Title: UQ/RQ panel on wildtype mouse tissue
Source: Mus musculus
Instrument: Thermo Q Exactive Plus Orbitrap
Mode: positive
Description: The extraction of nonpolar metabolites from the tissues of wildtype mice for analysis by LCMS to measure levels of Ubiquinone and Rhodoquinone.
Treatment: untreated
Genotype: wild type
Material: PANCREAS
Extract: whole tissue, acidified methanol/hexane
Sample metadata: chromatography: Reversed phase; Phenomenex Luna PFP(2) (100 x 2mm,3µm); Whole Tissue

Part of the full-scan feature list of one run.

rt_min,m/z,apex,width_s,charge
10.81,729.569,2.4e4,1,-
10.82,839.548,2.4e4,2,-
10.82,822.595,1.6e4,5,-
10.82,884.530,2.2e4,4,-
10.82,863.566,2.8e4,10,-
10.83,607.501,1.9e4,1,-
10.84,833.598,3.1e4,8,-
10.85,801.689,2.3e4,1,-
10.85,925.513,2.8e4,7,-
10.85,881.499,2.1e4,2,-
10.85,828.539,2.1e4,2,-
10.85,766.829,1.6e4,3,-
10.85,826.482,1.8e4,1,-
10.85,798.582,1.6e4,3,-
10.86,835.608,3.1e4,2,-
10.86,850.491,2.5e4,4,-
10.86,856.484,1.7e4,2,-
10.86,907.526,3.5e4,17,-
10.86,755.566,1.5e4,5,-
10.87,798.596,1.9e4,2,-
10.87,881.510,1.7e4,1,-
10.87,940.484,1.7e4,4,-
10.88,880.587,1.8e4,4,-
10.88,867.470,1.5e4,3,-
10.88,890.599,2.0e4,2,-
10.88,944.489,1.7e4,2,-
10.88,828.522,1.7e4,1,-
10.88,802.670,1.5e4,3,-
10.88,884.516,2.8e4,7,-
10.88,848.464,1.8e4,4,-
10.88,940.491,1.6e4,2,-
10.89,839.561,1.7e4,4,-
10.89,846.620,1.6e4,18,-
10.89,829.538,1.5e4,3,-
10.89,880.611,2.7e4,3,-
10.89,800.472,2.4e4,5,-
10.90,858.507,2.8e4,6,-
10.90,800.634,1.7e4,4,-
10.90,716.260,1.7e4,1,-
10.90,892.471,1.6e4,3,-
10.90,872.478,1.5e4,7,-
10.90,773.594,3.4e4,14,-
10.90,795.567,1.9e4,4,-
10.90,867.482,1.7e4,1,-
10.91,842.458,1.9e4,8,-
10.91,882.481,3.8e4,25,-
10.91,798.452,1.9e4,3,-
10.91,822.452,3.3e4,3,-
10.91,850.472,2.3e4,1,-
10.91,848.446,2.5e4,1,-
10.92,777.548,2.2e4,1,-
10.92,820.456,1.8e4,6,-
10.92,823.461,1.8e4,4,-
10.92,862.535,2.1e4,5,-
10.92,940.484,1.8e4,5,-
10.93,835.623,3.2e4,6,-
10.93,828.534,1.8e4,2,-
10.93,801.673,1.6e4,2,-
10.93,825.460,2.1e4,5,-
10.93,912.549,1.7e4,3,-
10.93,705.582,2.5e4,17,-
10.93,867.470,1.7e4,5,-
10.94,911.558,2.6e4,7,-
10.94,851.465,1.7e4,1,-
10.94,799.453,1.7e4,4,-
10.94,802.468,1.7e4,3,-
10.95,795.576,1.8e4,2,-
10.95,772.446,2.0e4,4,-
10.95,844.467,1.8e4,10,-
10.95,816.434,1.8e4,7,-
10.95,866.447,2.7e4,17,-
10.95,826.474,2.1e4,3,-
10.95,890.599,1.7e4,1,-
10.96,858.500,2.3e4,1,-
10.96,863.551,2.2e4,1,-
10.96,840.438,1.9e4,11,-
10.96,828.546,1.9e4,1,-
10.96,868.465,2.0e4,5,-
10.96,839.562,1.8e4,2,-
10.96,851.474,1.7e4,1,-
10.97,649.517,1.6e4,8,-
10.97,842.441,2.4e4,4,-
10.97,915.457,1.5e4,2,-
10.97,763.620,4.2e4,3,-
10.97,893.465,1.8e4,1,-
10.97,843.466,1.5e4,3,-
10.97,832.456,2.1e4,4,-
10.97,830.444,1.8e4,1,-
10.97,869.465,1.8e4,3,-
10.98,849.468,1.9e4,10,-
10.99,884.504,3.8e4,10,-
10.99,846.466,3.0e4,11,-
10.99,872.480,1.7e4,4,-
10.99,881.505,1.6e4,5,-
10.99,944.484,5.1e4,8,1
10.99,772.426,3.7e4,3,-
10.99,862.515,2.7e4,4,-
10.99,917.467,1.6e4,2,-
10.99,891.465,1.6e4,2,-
10.99,893.477,1.5e4,4,-
10.99,833.605,2.3e4,1,-
10.99,874.456,2.3e4,3,-
10.99,908.512,1.7e4,1,-
10.99,780.445,5.0e4,6,-
10.99,802.470,1.9e4,2,-
11.00,800.452,3.4e4,6,-
11.00,863.566,2.8e4,2,-
11.00,848.452,2.7e4,11,-
11.00,833.588,2.0e4,5,-
11.00,946.486,1.9e4,5,-
11.00,820.453,1.8e4,2,-
11.00,851.471,1.8e4,1,-
11.00,796.448,1.7e4,5,-
11.00,916.452,1.5e4,6,-
11.00,772.443,3.8e4,3,1
11.00,808.472,2.0e4,2,-
11.00,912.545,1.9e4,3,-
11.00,868.474,1.7e4,6,-
11.00,781.425,3.6e4,1,-
11.00,758.220,1.6e4,10,-
11.00,817.437,1.5e4,14,-
11.00,828.518,1.5e4,1,-
11.00,800.446,3.0e4,3,-
11.00,850.468,2.9e4,4,-
11.00,842.457,2.0e4,1,-
11.00,875.478,1.9e4,10,-
11.01,818.438,1.6e4,10,-
11.01,832.458,1.5e4,1,-
11.01,847.472,1.9e4,12,-
11.01,801.465,1.6e4,7,-
11.01,773.426,2.4e4,2,-
11.01,845.465,1.9e4,6,-
11.02,799.447,3.3e4,7,-
11.02,815.559,2.7e4,10,-
11.02,839.562,1.9e4,3,-
11.02,917.461,1.7e4,2,-
11.02,856.483,1.8e4,8,-
11.02,763.493,1.7e4,3,-
11.02,869.466,1.7e4,4,-
11.02,815.700,3.0e4,3,-
11.03,827.472,2.0e4,4,-
11.03,820.453,1.6e4,2,-
11.03,819.445,1.6e4,6,-
11.03,850.478,3.0e4,1,1
11.03,877.561,2.5e4,5,-
11.03,866.464,2.2e4,1,1
11.03,802.481,1.8e4,1,1
11.03,854.575,1.6e4,3,-
11.04,826.469,2.6e4,4,-
11.04,907.531,2.3e4,3,-
11.04,842.441,2.2e4,2,-
11.04,773.442,1.6e4,2,-
11.04,795.565,2.3e4,15,-
11.04,892.479,1.6e4,7,1
11.05,773.595,3.2e4,5,-
11.05,880.588,2.2e4,11,-
11.05,908.522,1.8e4,2,-
11.05,843.461,1.7e4,5,1
11.05,874.478,2.2e4,3,-
11.05,866.449,2.1e4,1,-
11.06,845.471,1.6e4,4,-
11.07,763.493,2.1e4,2,-
11.07,839.548,2.1e4,1,-
11.07,798.454,2.0e4,3,1
11.08,940.481,1.5e4,10,-
11.08,839.562,1.9e4,3,-
11.09,877.558,2.0e4,2,-
11.09,800.459,2.6e4,2,-
11.09,848.468,2.0e4,21,-
11.09,815.554,2.0e4,1,-
11.09,875.490,1.6e4,4,-
11.10,858.509,3.6e4,6,-
11.10,763.599,3.7e4,3,-
11.10,884.514,2.5e4,3,-
11.10,870.543,1.6e4,10,-
11.10,729.562,2.2e4,27,-
11.11,850.478,3.6e4,3,-
11.11,815.691,3.2e4,2,-
11.11,827.491,2.0e4,9,-
11.11,927.510,1.6e4,10,-
11.11,832.448,1.5e4,3,1
11.12,866.509,2.7e4,2,-
11.12,874.479,2.1e4,2,-
11.12,763.491,2.1e4,9,-
11.12,926.521,2.8e4,13,-
11.12,828.530,2.5e4,3,1
11.12,815.566,2.4e4,2,-
11.12,881.494,1.8e4,2,-
11.12,800.621,1.6e4,3,-
11.12,822.457,1.7e4,4,-
11.13,800.459,2.6e4,4,-
11.13,890.581,2.1e4,7,-
11.14,832.451,1.5e4,2,-
11.14,815.553,2.2e4,2,-
11.14,912.549,1.7e4,13,-
11.14,828.518,2.2e4,2,-
11.15,923.497,1.9e4,5,-
11.15,872.482,1.6e4,3,-
11.15,851.486,2.2e4,9,-
11.15,798.586,1.6e4,1,-
11.15,857.508,1.5e4,2,-
11.16,815.563,2.8e4,1,-
11.16,863.562,2.7e4,9,-
11.16,800.473,2.4e4,5,-
11.16,839.559,2.0e4,3,-
11.16,874.495,1.7e4,2,-
11.16,875.492,1.5e4,1,-
11.16,797.593,2.7e4,17,-
11.16,867.507,1.8e4,5,-
11.16,830.550,1.7e4,10,-
11.17,842.472,2.4e4,2,-
11.17,872.460,1.7e4,2,-
11.17,779.567,2.6e4,2,-
11.17,795.577,2.4e4,1,-
11.17,863.558,2.3e4,1,1
11.17,890.600,1.8e4,1,-
11.18,833.605,2.4e4,7,-
11.18,874.485,1.7e4,1,-
11.18,828.516,2.1e4,1,-
11.18,842.448,3.3e4,1,-
11.18,907.527,2.5e4,4,-
11.19,850.479,3.5e4,6,-
11.19,815.559,3.0e4,3,-
11.19,779.557,2.4e4,1,-
11.19,854.572,2.0e4,11,-
11.19,867.514,1.8e4,1,-
11.19,877.577,2.7e4,8,-
11.19,842.661,1.8e4,17,-
11.20,835.609,3.5e4,11,-
11.20,705.586,2.0e4,5,-
11.20,931.523,1.5e4,5,-
11.20,863.564,2.6e4,6,-
11.20,890.591,2.0e4,4,-
11.21,842.446,2.6e4,1,-
11.21,880.591,2.6e4,2,-
11.21,867.503,1.6e4,1,-
11.22,844.472,1.6e4,2,-
11.22,773.599,3.2e4,9,-
11.23,866.468,2.5e4,1,-
11.23,842.467,2.4e4,1,-
11.23,928.579,1.7e4,4,-
11.23,773.580,2.7e4,1,-
11.23,839.562,1.6e4,1,-
11.23,762.486,3.3e4,3,-
11.24,866.454,2.6e4,1,-
11.24,907.531,2.1e4,1,-
11.24,843.469,1.7e4,6,-
11.24,822.599,1.5e4,17,-
11.25,854.580,1.9e4,1,1
11.25,835.629,2.8e4,1,-
11.25,797.592,2.8e4,5,-
11.25,870.544,1.6e4,4,-
11.26,866.469,2.9e4,2,-
11.26,839.553,2.2e4,6,-
11.26,779.572,2.2e4,2,-
11.26,908.520,1.6e4,2,-
11.26,848.450,1.8e4,2,-
11.26,800.472,1.6e4,5,-
11.27,877.574,2.6e4,2,-
11.27,940.484,1.5e4,10,-
11.27,884.520,2.3e4,4,-
11.27,705.580,1.7e4,1,-
11.27,833.602,2.9e4,6,-
11.28,828.532,2.6e4,4,1
11.28,890.585,1.5e4,1,-
11.28,830.554,2.2e4,12,-
11.28,763.485,1.8e4,5,-
11.29,854.588,2.1e4,1,-
11.29,795.561,2.0e4,4,-
11.29,912.562,1.7e4,2,-
11.29,801.676,1.7e4,32,-
11.29,931.535,1.5e4,1,-
11.29,874.482,2.0e4,6,1
11.29,779.566,2.7e4,4,-
11.29,820.459,1.6e4,6,-
11.29,900.550,1.6e4,3,-
11.29,762.485,2.6e4,2,-
11.30,824.450,3.2e4,18,-
11.30,884.526,2.3e4,4,-
11.30,854.569,1.6e4,1,-
11.30,931.524,1.6e4,1,-
11.31,815.555,2.9e4,14,-
11.31,773.600,3.0e4,2,-
11.31,830.547,1.7e4,2,-
11.31,900.543,1.6e4,6,-
11.31,881.507,1.5e4,3,-
11.31,908.525,1.9e4,4,-
11.32,763.490,1.7e4,2,-
11.32,861.543,3.0e4,5,-
11.32,872.476,1.6e4,2,-
11.32,833.588,2.6e4,2,-
11.32,877.575,2.5e4,2,-
11.33,883.507,3.4e4,21,-
11.34,835.605,2.8e4,2,-
11.34,907.527,2.3e4,5,-
11.34,867.483,1.9e4,6,-
11.34,870.545,1.7e4,9,-
11.35,890.594,2.1e4,5,-
11.35,851.486,1.6e4,4,-
11.35,844.476,1.6e4,4,-
11.36,833.587,2.3e4,1,-
11.36,797.593,2.8e4,5,-
11.36,872.475,1.8e4,4,-
11.37,815.696,3.7e4,20,-
11.37,833.600,2.1e4,3,-
11.37,842.445,2.8e4,6,-
11.37,828.536,2.0e4,5,-
11.37,773.579,2.9e4,3,-
11.38,880.607,2.8e4,16,-
11.38,843.472,1.8e4,10,-
11.39,877.575,2.5e4,5,-
11.39,763.619,4.8e4,28,-
11.39,884.515,2.2e4,6,-
11.40,883.500,2.9e4,2,-
11.40,900.538,1.6e4,2,-
11.41,815.700,3.5e4,5,-
11.41,842.470,2.6e4,1,-
11.41,907.534,2.0e4,1,-
11.42,828.532,1.5e4,1,-
11.42,883.508,2.8e4,2,-
11.42,839.543,2.4e4,3,-
11.42,872.480,1.5e4,3,-
11.43,890.582,1.8e4,4,-
11.43,874.499,1.6e4,1,-
11.44,842.444,3.0e4,3,-
11.44,908.525,1.6e4,7,-
11.44,798.584,1.5e4,2,-
11.45,880.605,3.2e4,3,-
11.45,839.559,2.1e4,1,-
11.45,848.465,2.0e4,2,1
11.45,830.547,1.6e4,1,-
11.45,795.573,1.8e4,1,-
11.46,835.621,3.0e4,2,-
11.46,730.570,2.7e4,10,-
11.47,931.519,1.7e4,1,-
11.48,880.613,2.2e4,1,-
